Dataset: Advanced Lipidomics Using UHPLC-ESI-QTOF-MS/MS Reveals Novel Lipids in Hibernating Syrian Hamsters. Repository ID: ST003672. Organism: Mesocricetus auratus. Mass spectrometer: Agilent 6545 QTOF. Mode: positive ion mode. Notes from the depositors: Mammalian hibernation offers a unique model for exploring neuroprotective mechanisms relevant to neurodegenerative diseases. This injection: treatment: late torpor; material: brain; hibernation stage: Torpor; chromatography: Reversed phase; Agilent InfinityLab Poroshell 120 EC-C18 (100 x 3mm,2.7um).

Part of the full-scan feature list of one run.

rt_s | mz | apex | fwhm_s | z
967 | 771.023 | 4.8e2 | 23 | -
967 | 667.643 | 4.7e2 | 10 | -
967 | 123.092 | 4.6e2 | 19 | -
968 | 436.999 | 1.8e3 | 324 | -
968 | 124.086 | 4.8e2 | 10 | -
968 | 601.009 | 4.8e2 | 10 | -
969 | 990.988 | 7.1e2 | 5 | 1
970 | 187.032 | 5.7e2 | 27 | -
970 | 651.646 | 4.7e2 | 8 | -
971 | 378.332 | 5.4e2 | 23 | -
971 | 184.133 | 5.3e2 | 15 | -
971 | 697.652 | 5.0e2 | 24 | -
972 | 457.288 | 5.0e2 | 6 | -
972 | 321.227 | 4.6e2 | 19 | -
973 | 296.295 | 7.9e2 | 178 | -
973 | 157.975 | 5.7e2 | 18 | -
973 | 604.977 | 5.5e2 | 10 | -
973 | 617.007 | 5.2e2 | 25 | -
973 | 590.533 | 4.5e2 | 16 | -
974 | 226.990 | 1.3e3 | 47 | -
974 | 119.089 | 5.9e2 | 54 | -
974 | 270.967 | 5.7e2 | 79 | -
974 | 773.643 | 5.2e2 | 12 | -
975 | 428.376 | 1.0e3 | 344 | -
975 | 586.464 | 6.3e2 | 23 | -
975 | 165.138 | 5.5e2 | 37 | -
975 | 334.223 | 5.3e2 | 9 | -
975 | 270.996 | 4.8e2 | 16 | -
976 | 361.365 | 5.3e2 | 23 | -
976 | 214.011 | 4.8e2 | 15 | -
976 | 246.952 | 4.8e2 | 31 | -
977 | 214.253 | 1.9e3 | 388 | -
977 | 894.844 | 7.3e2 | 37 | -
977 | 224.212 | 6.0e2 | 19 | -
977 | 150.127 | 5.0e2 | 21 | -
977 | 838.769 | 5.0e2 | 14 | -
977 | 440.385 | 4.6e2 | 11 | -
978 | 935.874 | 2.1e3 | 22 | 1
978 | 765.577 | 8.4e2 | 319 | -
978 | 737.541 | 6.0e2 | 47 | -
